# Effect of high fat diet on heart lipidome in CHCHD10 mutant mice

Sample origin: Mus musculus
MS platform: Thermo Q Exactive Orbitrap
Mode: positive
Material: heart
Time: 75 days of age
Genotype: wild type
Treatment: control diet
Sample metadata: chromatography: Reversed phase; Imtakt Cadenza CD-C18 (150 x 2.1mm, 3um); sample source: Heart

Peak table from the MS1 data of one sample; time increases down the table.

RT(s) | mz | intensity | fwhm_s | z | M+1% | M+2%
321 | 1061.6527 | 3.5e5 | 6 | - | - | -
321 | 627.2981 | 3.3e5 | 7 | - | - | -
321 | 604.2910 | 2.6e5 | 7 | - | - | -
321 | 277.2155 | 2.6e5 | 7 | - | - | -
323 | 502.3263 | 5.5e5 | 8 | - | - | -
323 | 1063.6693 | 4.9e5 | 8 | 1 | 59 | -
323 | 1089.6839 | 4.1e5 | 6 | 1 | 56 | -
324 | 1045.6227 | 6.5e5 | 8 | 1 | 51 | -
324 | 512.3344 | 4.9e5 | 8 | 1 | 32 | -
324 | 580.4399 | 4.9e5 | 7 | 1 | 17 | -
324 | 366.3359 | 4.8e5 | 8 | - | - | -
324 | 1067.6055 | 3.9e5 | 9 | 1 | 68 | -
325 | 592.3364 | 2.9e6 | 7 | 1 | 27 | 6
325 | 492.3673 | 1.1e6 | 12 | 1 | 35 | -
325 | 608.3104 | 1.1e6 | 8 | 1 | 31 | -
325 | 610.3490 | 1.0e6 | 6 | 1 | 30 | -
325 | 1027.5757 | 5.7e5 | 6 | 1 | 55 | -
325 | 482.3237 | 4.0e5 | 8 | 1 | 19 | -
325 | 399.2497 | 4.0e5 | 7 | - | - | -
325 | 1049.5574 | 3.2e5 | 5 | 1 | 57 | -
326 | 524.2740 | 3.0e6 | 8 | 1 | 29 | -
326 | 572.3337 | 1.7e6 | 7 | 1 | 29 | 7
326 | 361.2729 | 1.6e6 | 7 | 1 | 24 | -
326 | 372.3465 | 7.7e5 | 7 | 1 | 23 | -
326 | 394.3285 | 6.8e5 | 7 | 1 | 22 | -
326 | 546.2562 | 6.7e5 | 8 | 1 | 24 | -
326 | 354.3360 | 5.7e5 | 7 | 1 | 19 | -
326 | 540.2489 | 5.2e5 | 8 | 1 | 47 | -
326 | 279.1585 | 3.0e5 | 9 | - | - | -
326 | 1003.5768 | 2.9e5 | 6 | 1 | 72 | -
327 | 554.2868 | 3.9e6 | 7 | 1 | 34 | -
327 | 452.2761 | 8.3e5 | 8 | 1 | 28 | -
327 | 576.2688 | 6.0e5 | 8 | - | - | -
327 | 536.4155 | 2.8e5 | 6 | - | - | -
328 | 465.4044 | 4.6e6 | 11 | 1 | 30 | 5
328 | 326.3775 | 2.8e5 | 9 | 1 | 24 | -
330 | 487.3867 | 6.6e5 | 11 | 1 | 33 | -
330 | 566.5252 | 3.3e5 | 11 | 1 | 39 | -
331 | 300.2892 | 2.8e6 | 8 | 1 | 16 | -
331 | 639.3429 | 1.2e6 | 11 | 1 | 30 | 7
331 | 471.3779 | 5.5e5 | 6 | 1 | 28 | -
331 | 281.2947 | 4.4e5 | 7 | 1 | 21 | -
331 | 661.3251 | 3.6e5 | 9 | 1 | 27 | -
331 | 655.3157 | 3.0e5 | 6 | - | - | -
332 | 282.2786 | 4.5e6 | 8 | 1 | 20 | -
332 | 593.3009 | 9.5e5 | 9 | 1 | 31 | -
332 | 573.3028 | 3.8e5 | 7 | 1 | 33 | -
333 | 558.2948 | 5.3e6 | 7 | 1 | 28 | 9
333 | 337.2730 | 7.9e5 | 8 | 1 | 17 | -
333 | 1039.6703 | 6.6e5 | 6 | 1 | 65 | -
333 | 627.2984 | 5.5e5 | 8 | 1 | 13 | -
333 | 303.2314 | 5.0e5 | 8 | 1 | 23 | -
333 | 548.3339 | 4.4e5 | 7 | 1 | 30 | -
333 | 662.2798 | 3.6e5 | 7 | 1 | 34 | -
333 | 430.3521 | 3.6e5 | 20 | - | - | -
333 | 1061.6527 | 3.0e5 | 5 | - | - | -
333 | 604.2908 | 2.9e5 | 8 | 1 | 36 | -
333 | 615.2842 | 2.7e5 | 9 | - | - | -
334 | 528.3082 | 2.0e6 | 7 | 1 | 36 | 8
334 | 370.3310 | 1.7e6 | 28 | - | - | -
334 | 352.3203 | 1.4e6 | 24 | 1 | 24 | -
334 | 876.7994 | 8.3e5 | 15 | 1 | 53 | -
334 | 408.2869 | 6.5e5 | 19 | - | - | -
334 | 598.3489 | 5.9e5 | 6 | 1 | 31 | -
334 | 902.8158 | 5.6e5 | 9 | 1 | 75 | -
334 | 502.3278 | 4.7e5 | 8 | - | - | -
334 | 874.7840 | 4.7e5 | 17 | 1 | 63 | -
334 | 851.7875 | 4.2e5 | 9 | - | - | -
334 | 878.8134 | 4.2e5 | 8 | - | - | -
334 | 900.7989 | 4.1e5 | 9 | - | - | -
334 | 550.2893 | 3.8e5 | 8 | 1 | 51 | -
334 | 610.3089 | 3.4e5 | 8 | 1 | 35 | -
334 | 586.3488 | 3.3e5 | 7 | 1 | 31 | -
334 | 334.3097 | 2.7e5 | 20 | - | - | -
335 | 415.3888 | 6.0e5 | 25 | 1 | 25 | -
335 | 850.7832 | 4.3e5 | 15 | - | - | -
335 | 848.7692 | 3.9e5 | 14 | - | - | -
335 | 313.2731 | 2.9e5 | 8 | - | - | -
338 | 482.3236 | 2.9e6 | 8 | 1 | 28 | 4
338 | 530.2868 | 7.2e5 | 7 | 1 | 28 | -
338 | 450.3571 | 6.6e5 | 7 | 1 | 30 | -
339 | 284.3307 | 2.4e6 | 8 | 1 | 19 | -
339 | 392.3128 | 1.5e6 | 26 | 1 | 27 | -
339 | 348.2889 | 6.1e5 | 12 | 1 | 25 | -
339 | 335.2938 | 5.4e5 | 27 | - | - | -
339 | 481.2702 | 4.1e5 | 7 | 1 | 30 | -
339 | 474.3575 | 4.1e5 | 14 | 1 | 29 | -
339 | 569.3029 | 3.2e5 | 12 | - | - | -
339 | 385.1775 | 2.8e5 | 18 | 1 | 27 | -
339 | 329.2251 | 2.7e5 | 6 | - | - | -
340 | 372.3467 | 1.1e6 | 8 | 1 | 26 | -
340 | 394.3288 | 1.0e6 | 7 | 1 | 25 | -
340 | 354.3361 | 8.1e5 | 7 | 1 | 21 | -
341 | 581.3078 | 8.4e5 | 7 | 1 | 21 | -
341 | 599.3181 | 5.9e5 | 7 | 1 | 31 | -
341 | 619.3165 | 5.3e5 | 10 | 1 | 25 | -
341 | 584.3108 | 4.3e5 | 7 | 1 | 35 | -
341 | 621.3004 | 3.4e5 | 7 | 1 | 33 | -
341 | 758.0285 | 3.1e5 | 6 | - | - | -
343 | 608.3104 | 2.0e6 | 7 | 1 | 32 | -
343 | 339.2889 | 2.0e6 | 8 | 1 | 27 | -
343 | 533.2843 | 7.0e5 | 8 | 1 | 35 | -
344 | 478.2922 | 5.3e6 | 7 | 1 | 25 | 4
344 | 500.2740 | 9.6e5 | 7 | 1 | 27 | -
344 | 511.3028 | 5.5e5 | 7 | 1 | 27 | -
345 | 596.3702 | 3.6e6 | 7 | 1 | 36 | 6
345 | 645.3324 | 9.1e5 | 10 | 1 | 38 | -
345 | 324.2892 | 6.5e5 | 18 | 1 | 22 | -
345 | 556.3031 | 3.0e5 | 7 | 1 | 32 | -
345 | 618.3520 | 2.8e5 | 7 | 1 | 42 | -
345 | 664.4295 | 2.6e5 | 7 | 1 | 46 | -
346 | 494.3833 | 2.9e5 | 11 | 1 | 35 | -
347 | 485.2869 | 2.3e6 | 8 | 1 | 22 | 4
347 | 467.2764 | 2.1e6 | 8 | 1 | 26 | 5
347 | 507.2691 | 1.8e6 | 8 | 1 | 27 | -
347 | 313.2732 | 1.8e6 | 8 | 1 | 21 | -
347 | 449.2655 | 1.0e6 | 8 | 1 | 28 | -
347 | 529.2510 | 6.4e5 | 7 | 1 | 27 | -
347 | 595.3172 | 3.4e5 | 8 | 1 | 23 | -
347 | 756.5458 | 2.6e5 | 7 | 1 | 39 | -
349 | 508.3394 | 2.0e6 | 8 | 1 | 28 | 6
349 | 515.3834 | 5.4e5 | 7 | 1 | 31 | -
349 | 371.3331 | 4.0e5 | 30 | - | - | -
350 | 302.3049 | 1.3e6 | 7 | 1 | 19 | -
351 | 598.3498 | 4.3e5 | 7 | 1 | 34 | -
351 | 712.5197 | 4.0e5 | 7 | 1 | 39 | -
351 | 284.2944 | 3.2e5 | 8 | - | - | -
352 | 504.3081 | 4.6e5 | 7 | 1 | 29 | -
353 | 550.2899 | 2.8e6 | 8 | 1 | 30 | 6
353 | 387.2888 | 7.5e5 | 7 | 1 | 26 | -
353 | 572.2720 | 7.0e5 | 8 | 1 | 31 | -
353 | 566.2648 | 4.4e5 | 7 | 1 | 29 | -
355 | 342.3362 | 6.9e5 | 7 | 1 | 20 | -
355 | 668.4937 | 4.4e5 | 8 | 1 | 39 | -
356 | 534.2951 | 1.7e6 | 7 | 1 | 32 | 6
356 | 476.3732 | 4.0e5 | 7 | 1 | 27 | -
356 | 409.3785 | 3.4e5 | 7 | 1 | 29 | -
356 | 603.2988 | 3.1e5 | 7 | - | - | -
357 | 333.2783 | 4.7e5 | 11 | 1 | 27 | -
357 | 270.3151 | 3.5e5 | 10 | 1 | 22 | -
358 | 368.3155 | 2.4e6 | 11 | 1 | 24 | 3
358 | 450.3572 | 2.4e6 | 8 | 1 | 26 | 3
358 | 390.2972 | 1.2e6 | 11 | 1 | 23 | -
358 | 350.3049 | 1.1e6 | 12 | 1 | 26 | -
358 | 413.3732 | 6.4e5 | 11 | - | - | -
358 | 406.2712 | 4.4e5 | 10 | 1 | 29 | -
358 | 319.2240 | 2.7e5 | 11 | 1 | 17 | -
359 | 256.2995 | 5.0e5 | 8 | 1 | 22 | -
359 | 732.5461 | 3.4e5 | 8 | 1 | 46 | -
359 | 624.4669 | 3.2e5 | 8 | 1 | 46 | -
359 | 621.3326 | 2.8e5 | 10 | 1 | 32 | -
361 | 316.2843 | 1.3e6 | 7 | 1 | 23 | -
361 | 594.3525 | 8.5e5 | 8 | 1 | 36 | 30
361 | 610.3705 | 2.7e5 | 8 | 1 | 34 | -
362 | 368.3519 | 1.5e6 | 8 | 1 | 27 | -
362 | 338.2661 | 4.9e5 | 6 | 1 | 22 | -
363 | 556.3030 | 2.7e5 | 6 | - | - | -
364 | 567.3544 | 5.8e5 | 5 | - | - | -
364 | 688.5196 | 4.2e5 | 7 | - | - | -
365 | 445.3709 | 2.8e6 | 14 | 1 | 17 | -
365 | 551.3807 | 1.8e6 | 7 | 1 | 28 | 6
365 | 528.3921 | 1.2e6 | 7 | - | - | -
365 | 531.4042 | 1.0e6 | 8 | - | - | -
365 | 612.3239 | 7.1e5 | 6 | 1 | 28 | -
365 | 629.3144 | 6.6e5 | 6 | 1 | 36 | -
365 | 606.3073 | 3.7e5 | 5 | - | - | -
365 | 664.2956 | 3.6e5 | 5 | 1 | 38 | -
365 | 581.3631 | 2.7e5 | 5 | - | - | -
366 | 1043.7012 | 2.0e6 | 6 | 1 | 46 | -
366 | 1065.6834 | 8.0e5 | 5 | - | - | -
366 | 526.4307 | 5.1e5 | 95 | - | - | -
366 | 614.4824 | 4.1e5 | 24 | - | - | -
366 | 505.3467 | 3.1e5 | 5 | - | - | -
366 | 399.3573 | 2.7e5 | 5 | - | - | -
368 | 1039.6681 | 5.2e6 | 7 | 1 | 58 | 23
368 | 462.2972 | 6.5e5 | 7 | - | - | -
369 | 580.3600 | 1.4e6 | 9 | - | - | -
369 | 644.4935 | 8.0e5 | 8 | 1 | 36 | -
369 | 619.2723 | 3.0e5 | 12 | - | - | -
370 | 1029.6265 | 3.1e6 | 7 | 1 | 57 | 38
370 | 765.9861 | 1.8e6 | 6 | 2 | 78 | -
370 | 1014.1533 | 1.4e6 | 5 | - | - | -
370 | 778.9937 | 7.7e5 | 5 | - | - | -
370 | 651.4440 | 7.4e5 | 7 | - | - | -
370 | 1055.6401 | 6.8e5 | 7 | 1 | 92 | -
370 | 1067.6987 | 6.1e5 | 5 | - | - | -
370 | 939.6994 | 5.1e5 | 5 | - | - | -
370 | 576.2799 | 2.7e5 | 8 | - | - | -
371 | 478.3275 | 3.2e6 | 8 | 1 | 50 | -
371 | 586.3076 | 1.6e6 | 10 | 1 | 25 | -
371 | 515.3128 | 1.2e6 | 8 | - | - | -
371 | 580.2916 | 1.0e6 | 8 | - | - | -
371 | 1098.6289 | 9.1e5 | 8 | - | - | -
371 | 608.3920 | 2.9e5 | 6 | - | - | -
372 | 452.3725 | 1.9e6 | 8 | 1 | 23 | -
372 | 603.2979 | 1.2e6 | 10 | - | - | -
372 | 530.3229 | 9.3e5 | 7 | - | - | -
372 | 638.2781 | 6.9e5 | 10 | - | - | -
372 | 459.2467 | 4.4e5 | 3 | - | - | -
372 | 659.2494 | 3.6e5 | 7 | - | - | -
